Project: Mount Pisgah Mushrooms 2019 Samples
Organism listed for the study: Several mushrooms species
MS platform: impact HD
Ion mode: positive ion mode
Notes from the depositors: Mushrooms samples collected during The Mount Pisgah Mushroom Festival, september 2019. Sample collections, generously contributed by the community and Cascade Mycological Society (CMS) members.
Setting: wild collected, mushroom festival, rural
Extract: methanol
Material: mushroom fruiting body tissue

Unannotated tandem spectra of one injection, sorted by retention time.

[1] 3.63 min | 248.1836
very strong, over 50% at m/z 105.0417.
strong, 15 to 50% at m/z 121.0122, 134.0711, 139.0250, 198.1039.
medium, 4 to 15% at m/z 95.0307, 95.0557, 97.0096, 106.0448, 107.0559.

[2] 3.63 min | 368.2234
very strong, over 50% at m/z 144.0564, 225.1424.
strong, 15 to 50% at m/z 165.1162, 207.1304, 368.2228.
medium, 4 to 15% at m/z 105.0417, 145.0608, 159.0622, 185.0773, 226.1459, 282.1353, 300.1466.

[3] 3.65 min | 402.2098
very strong, over 50% at m/z 144.0566, 259.1288.
strong, 15 to 50% at m/z 105.0415, 241.1173, 260.1313, 402.2096.
medium, 4 to 15% at m/z 145.0597, 199.1043, 242.1208.

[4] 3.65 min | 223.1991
very strong, over 50% at m/z 153.1151, 223.1989.
strong, 15 to 50% at m/z 83.0289.
medium, 4 to 15% at m/z 105.0397.
weak, up to 4% at m/z 110.0553, 154.1174.

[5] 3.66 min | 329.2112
very strong, over 50% at m/z 105.0413, 329.2110.
strong, 15 to 50% at m/z 125.9995, 144.0568, 185.0768.
medium, 4 to 15% at m/z 106.0454, 127.0048, 130.0388, 145.0635, 151.9806, 156.0583, 159.0779, 161.0722, 164.0838, 165.1168, 167.1300, 170.0549, 207.1306, 225.1411, 229.0715, 243.0815, 259.1307, 288.1463, 327.1523, 327.1971, 327.2397.
weak, up to 4% at m/z 168.0629, 257.1125.

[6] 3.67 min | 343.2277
very strong, over 50% at m/z 343.2274.
strong, 15 to 50% at m/z 105.0415.
medium, 4 to 15% at m/z 213.1204, 255.1347, 273.1451.
weak, up to 4% at m/z 106.0453, 109.0495, 144.0567, 151.0623, 179.1334, 185.0782, 214.1251, 221.1465, 227.1394, 239.1587, 256.1388, 274.1461.

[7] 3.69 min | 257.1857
very strong, over 50% at m/z 105.0414, 257.1860.
strong, 15 to 50% at m/z 187.1017.
medium, 4 to 15% at m/z 83.0292, 103.0251, 106.0467, 110.0561, 124.0114, 127.0054, 153.1144, 165.0801, 168.0783, 170.0589, 186.0391, 186.0732, 211.1994, 237.1247.
weak, up to 4% at m/z 95.0280, 109.0745, 117.0431, 139.0877, 143.0486, 153.0753, 166.1251, 169.0330, 175.1282.

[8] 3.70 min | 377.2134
very strong, over 50% at m/z 377.2134.
strong, 15 to 50% at m/z 105.0416.
medium, 4 to 15% at m/z 213.1203, 255.1339.
weak, up to 4% at m/z 106.0447, 214.1257, 256.1375, 273.1460.

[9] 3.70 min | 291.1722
very strong, over 50% at m/z 105.0418, 291.1719.
medium, 4 to 15% at m/z 103.0259, 106.0444, 187.1020.

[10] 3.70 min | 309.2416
very strong, over 50% at m/z 309.2419.
strong, 15 to 50% at m/z 179.1333, 239.1594.
medium, 4 to 15% at m/z 105.0418, 144.0567, 151.0640, 221.1468.
weak, up to 4% at m/z 95.0317, 109.0469, 121.0389, 125.9999, 127.0083, 138.0881, 152.1182, 166.1395, 167.1333, 170.0539, 180.1367, 185.0766, 193.1509, 194.1606, 222.1480, 229.1058, 237.1384, 240.1610, 291.2298, 293.2456, 307.2202.

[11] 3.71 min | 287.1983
very strong, over 50% at m/z 105.0419, 144.0565.
strong, 15 to 50% at m/z 174.9565.
medium, 4 to 15% at m/z 95.0304, 95.0570, 103.0252, 110.0359, 127.0053, 130.0386, 143.0502, 145.0603, 151.0868, 153.9717, 156.1154, 170.9563, 171.9537, 172.9541, 187.1041, 218.9461, 269.0402.

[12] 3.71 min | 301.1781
very strong, over 50% at m/z 105.0417, 199.0674, 217.0797, 301.1750.
strong, 15 to 50% at m/z 128.0452, 142.0624.
medium, 4 to 15% at m/z 100.0477, 103.0275, 106.0445, 129.0485, 144.0560, 165.0780, 183.0946, 188.0679, 218.0826, 229.1153, 231.0944, 253.1523, 254.1964, 299.2008.

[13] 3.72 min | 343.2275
very strong, over 50% at m/z 343.2274.
strong, 15 to 50% at m/z 105.0416.
medium, 4 to 15% at m/z 179.1333, 221.1471.
weak, up to 4% at m/z 103.0258, 106.0453, 144.0567, 151.0632, 180.1385, 239.1591, 273.1455.

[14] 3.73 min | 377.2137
very strong, over 50% at m/z 377.2138.
strong, 15 to 50% at m/z 105.0420.
medium, 4 to 15% at m/z 95.0303, 106.0448, 127.0068, 144.0573, 145.0603, 185.0788, 213.1198, 214.1247, 218.1705, 255.1344, 262.1069, 273.1452, 360.2422, 375.2056, 375.2550.
weak, up to 4% at m/z 91.0262, 103.0260, 110.0435, 126.0000, 171.0645, 182.0831, 189.1184, 230.0815, 236.1440, 264.1723, 283.1638.

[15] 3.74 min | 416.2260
very strong, over 50% at m/z 144.0567, 228.1789, 273.1452, 416.2254.
strong, 15 to 50% at m/z 105.0417, 140.1188, 186.1287, 216.1407, 246.1368, 255.1348, 274.1481, 357.2474, 400.2758.
medium, 4 to 15% at m/z 89.0128, 110.0438, 121.0362, 127.0056, 145.0575, 154.0982, 172.1138, 185.0755, 229.1802, 293.1713, 342.2315, 352.2613, 358.2426, 414.2586, 414.3101.

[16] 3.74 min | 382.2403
very strong, over 50% at m/z 144.0564, 239.1578.
strong, 15 to 50% at m/z 105.0413, 127.0048, 185.0772, 221.1465, 323.2541, 382.2388.
medium, 4 to 15% at m/z 88.0826, 93.0415, 106.0431, 121.0377, 122.0693, 125.9978, 130.0370, 143.0480, 145.0562, 152.0850, 179.1324, 186.0815, 230.1274, 240.1636, 242.1075, 253.1727, 263.1042, 293.1194, 364.2747, 380.2500.

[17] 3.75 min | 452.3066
very strong, over 50% at m/z 452.3062.
strong, 15 to 50% at m/z 110.0438, 156.0535, 406.2980.
medium, 4 to 15% at m/z 407.3011, 408.3103.
weak, up to 4% at m/z 95.0315, 105.0421, 111.0471, 112.0597, 141.1029, 144.0577, 157.0560, 391.2307.

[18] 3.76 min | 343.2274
very strong, over 50% at m/z 343.2268.
strong, 15 to 50% at m/z 105.0410.
medium, 4 to 15% at m/z 144.0566, 179.1325, 273.1432, 341.2135.
weak, up to 4% at m/z 102.0267, 106.0454, 109.0736, 114.0965, 121.0411, 125.9968, 127.0048, 153.0402, 166.0426, 170.0545, 185.0775, 199.1024, 214.1615, 221.1437, 239.1577, 249.1360, 270.1587.

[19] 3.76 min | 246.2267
very strong, over 50% at m/z 121.0127, 139.0256, 198.1040.
strong, 15 to 50% at m/z 95.0311, 97.0107, 246.2266.
medium, 4 to 15% at m/z 93.0147, 93.0390, 95.0558, 105.0424, 111.0269, 121.0483, 121.0739, 122.0172, 133.0513, 140.0284, 147.0673, 154.1112, 189.1178, 199.1070, 205.1509, 228.2142, 243.1676.

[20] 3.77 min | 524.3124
very strong, over 50% at m/z 185.0778, 419.2297, 478.3131.
strong, 15 to 50% at m/z 105.0415, 127.0057, 144.0565, 145.0189, 186.0828, 420.2301, 421.2444, 421.2997, 480.3178, 480.3741.
medium, 4 to 15% at m/z 139.0885, 182.0720, 228.0823, 229.0715, 277.2057, 293.1997, 295.2128, 389.2686, 401.2185, 423.2595, 479.3161, 481.3300, 481.3716, 482.3367, 522.2972.

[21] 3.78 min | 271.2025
very strong, over 50% at m/z 105.0417, 271.2023.
strong, 15 to 50% at m/z 201.1196.
medium, 4 to 15% at m/z 97.0468, 106.0456, 167.1319, 202.1228.
weak, up to 4% at m/z 103.0264.

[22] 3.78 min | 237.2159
very strong, over 50% at m/z 167.1323, 237.2157.
strong, 15 to 50% at m/z 97.0467.
medium, 4 to 15% at m/z 168.1352.

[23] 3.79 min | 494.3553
very strong, over 50% at m/z 391.2874.
strong, 15 to 50% at m/z 95.0321, 144.0569, 392.2887, 450.3622.
medium, 4 to 15% at m/z 105.0407, 110.0433, 121.0727, 156.0519, 184.0688, 185.0758, 186.0827, 393.2935, 451.3661, 491.2592, 492.2727.

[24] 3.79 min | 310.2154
very strong, over 50% at m/z 144.0565, 167.1321.
strong, 15 to 50% at m/z 310.2144.
medium, 4 to 15% at m/z 105.0414, 145.0611, 168.1346.

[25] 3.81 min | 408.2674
very strong, over 50% at m/z 114.0278, 408.2669.
strong, 15 to 50% at m/z 139.0862, 362.2578.
medium, 4 to 15% at m/z 96.0146, 105.0415, 115.0301, 144.0552, 277.2015, 278.1608, 363.2638, 390.2569.

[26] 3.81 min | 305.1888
very strong, over 50% at m/z 105.0417, 305.1885.
medium, 4 to 15% at m/z 106.0447, 144.0573, 201.1189, 303.1745.
weak, up to 4% at m/z 79.0238, 103.0253, 110.0532.

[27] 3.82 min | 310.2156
very strong, over 50% at m/z 144.0566, 167.1323.
strong, 15 to 50% at m/z 310.2157.
medium, 4 to 15% at m/z 97.0463, 114.1005, 145.0597, 168.1357.

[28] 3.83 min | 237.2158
very strong, over 50% at m/z 167.1323, 237.2157.
strong, 15 to 50% at m/z 97.0470.
medium, 4 to 15% at m/z 168.1357.

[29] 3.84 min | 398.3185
very strong, over 50% at m/z 200.1813, 398.3179.
strong, 15 to 50% at m/z 182.1702.
medium, 4 to 15% at m/z 95.0575, 102.0267, 126.1020, 130.0980, 144.0570, 158.0940, 201.1855, 228.1794, 242.1961, 340.2745, 378.2926, 380.3076.
weak, up to 4% at m/z 105.0421, 168.1173, 172.1136, 183.1728, 202.1435, 229.1844, 246.1343, 362.2896.

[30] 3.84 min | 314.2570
very strong, over 50% at m/z 105.0414, 114.1004, 231.0943.
strong, 15 to 50% at m/z 144.0560, 213.0831.
medium, 4 to 15% at m/z 79.0234, 89.0118, 95.0561, 97.0712, 106.0462, 115.1049, 125.9980, 141.0427, 145.0571, 179.1001, 185.0793, 196.0981, 200.1224, 209.0853, 211.1086, 214.0862, 220.1181, 226.1318, 232.1001, 245.1147, 253.1514, 267.1716, 312.2255.

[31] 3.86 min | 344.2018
very strong, over 50% at m/z 144.0567, 201.1193.
strong, 15 to 50% at m/z 105.0418, 344.2008.
medium, 4 to 15% at m/z 145.0598, 202.1224.

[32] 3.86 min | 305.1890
very strong, over 50% at m/z 105.0416, 305.1878.
strong, 15 to 50% at m/z 201.1192.
medium, 4 to 15% at m/z 106.0448, 110.0556, 144.0566, 185.0787, 234.1347.
weak, up to 4% at m/z 103.0260, 125.9985.

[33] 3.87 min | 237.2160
very strong, over 50% at m/z 167.1319, 237.2157.
strong, 15 to 50% at m/z 97.0470.
medium, 4 to 15% at m/z 121.0024, 168.1347.
weak, up to 4% at m/z 165.1181.

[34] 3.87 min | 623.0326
very strong, over 50% at m/z 540.0031, 623.0321.
strong, 15 to 50% at m/z 393.9643, 455.9831, 475.9905, 477.9845, 558.0165.
medium, 4 to 15% at m/z 123.0905, 189.0715, 289.9313, 331.9435, 351.9494, 353.9443, 413.9694, 415.9661, 443.3080, 457.9776, 541.0005.
weak, up to 4% at m/z 143.0616.

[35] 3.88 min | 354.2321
very strong, over 50% at m/z 354.2327.
strong, 15 to 50% at m/z 266.1394, 284.1507.
medium, 4 to 15% at m/z 105.0413, 238.1421, 267.1421.
weak, up to 4% at m/z 144.0573, 168.0586, 169.0671, 170.0731, 239.1456, 285.1523, 352.1599.

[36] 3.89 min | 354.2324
very strong, over 50% at m/z 354.2324.
strong, 15 to 50% at m/z 266.1393, 284.1515.
medium, 4 to 15% at m/z 105.0414, 144.0558, 238.1413, 267.1423, 285.1538, 352.1598.
weak, up to 4% at m/z 125.9991, 168.0592, 169.0669, 170.0508, 185.0776, 239.1453.

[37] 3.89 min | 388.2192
very strong, over 50% at m/z 105.0414, 388.2180.
medium, 4 to 15% at m/z 106.0450, 144.0572, 266.1388, 284.1526, 368.3431.
weak, up to 4% at m/z 103.0268.

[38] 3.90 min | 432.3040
very strong, over 50% at m/z 105.0417, 234.1682, 432.3042.
strong, 15 to 50% at m/z 216.1568.
medium, 4 to 15% at m/z 106.0448, 144.0564, 192.0829, 235.1718, 262.1654, 276.1813, 374.2590, 414.2943.
weak, up to 4% at m/z 193.0856, 217.1605, 388.2865.

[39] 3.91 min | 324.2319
very strong, over 50% at m/z 144.0568, 181.1492.
strong, 15 to 50% at m/z 324.2318.
medium, 4 to 15% at m/z 111.0641, 145.0597, 182.1528.

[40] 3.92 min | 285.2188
very strong, over 50% at m/z 285.2189.
strong, 15 to 50% at m/z 105.0417.
medium, 4 to 15% at m/z 181.1493, 215.1362.
weak, up to 4% at m/z 103.0261, 106.0451, 111.0642, 124.0725, 138.0903, 216.1396, 244.1903.

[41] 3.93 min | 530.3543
very strong, over 50% at m/z 443.2824.
strong, 15 to 50% at m/z 444.2858, 456.3155.
medium, 4 to 15% at m/z 144.0569, 236.1311, 427.2865, 441.2673, 457.3166, 530.3530.

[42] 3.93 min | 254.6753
very strong, over 50% at m/z 252.2355.
strong, 15 to 50% at m/z 95.0316, 139.0255, 154.1111, 182.1524, 198.1034, 249.1814.
medium, 4 to 15% at m/z 67.0214, 81.0382, 88.0820, 95.0562, 105.0418, 107.0585, 112.0650, 121.0133, 121.0739, 139.0869, 144.0577, 147.0869, 155.1125, 170.0566, 179.0856, 181.1488, 184.0902, 185.0842, 186.0845, 207.0934, 208.1607.

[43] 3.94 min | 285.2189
very strong, over 50% at m/z 285.2190.
strong, 15 to 50% at m/z 105.0417.
medium, 4 to 15% at m/z 111.0640, 181.1491, 215.1360.
weak, up to 4% at m/z 103.0265, 106.0457, 138.0908, 216.1394, 244.1916.

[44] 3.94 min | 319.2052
very strong, over 50% at m/z 319.2053.
strong, 15 to 50% at m/z 105.0416.
medium, 4 to 15% at m/z 215.1368, 317.1902.
weak, up to 4% at m/z 103.0264, 106.0455, 124.0732, 144.0573.

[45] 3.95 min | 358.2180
very strong, over 50% at m/z 144.0568, 215.1362.
strong, 15 to 50% at m/z 358.2184.
medium, 4 to 15% at m/z 105.0420, 145.0600, 213.1205, 216.1395, 356.2029.

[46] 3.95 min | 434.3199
very strong, over 50% at m/z 105.0420, 262.1652, 416.3088, 432.3044.
strong, 15 to 50% at m/z 218.1741, 234.1689, 417.3107.
medium, 4 to 15% at m/z 106.0447, 144.0565, 219.1759, 244.1519, 263.1680, 358.2661, 414.2960, 434.3143.

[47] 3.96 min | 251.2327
very strong, over 50% at m/z 251.2325.
strong, 15 to 50% at m/z 111.0640, 181.1491.
medium, 4 to 15% at m/z 182.1521.

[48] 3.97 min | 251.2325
very strong, over 50% at m/z 251.2321.
strong, 15 to 50% at m/z 111.0639, 181.1491.
weak, up to 4% at m/z 179.1337, 182.1515.

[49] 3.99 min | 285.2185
very strong, over 50% at m/z 283.2032, 285.2186.
strong, 15 to 50% at m/z 105.0415, 215.1363.
medium, 4 to 15% at m/z 111.0645, 181.1490, 212.1125, 213.1190.
weak, up to 4% at m/z 106.0451, 124.0734, 136.0739, 138.0917, 144.0556, 183.0717, 211.1052, 239.1046.

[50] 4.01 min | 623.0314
very strong, over 50% at m/z 540.0037, 623.0316.
strong, 15 to 50% at m/z 475.9896, 477.9836, 558.0137.
medium, 4 to 15% at m/z 331.9413, 351.9501, 393.9634, 413.9681, 415.9670, 455.9822, 457.9825, 541.0063.
weak, up to 4% at m/z 289.9278, 395.9589.

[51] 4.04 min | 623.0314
very strong, over 50% at m/z 540.0035, 623.0311.
strong, 15 to 50% at m/z 393.9615, 475.9868, 477.9851, 558.0149.
medium, 4 to 15% at m/z 269.9218, 289.9282, 331.9427, 351.9503, 413.9698, 415.9657, 455.9816, 457.9802, 541.0074.
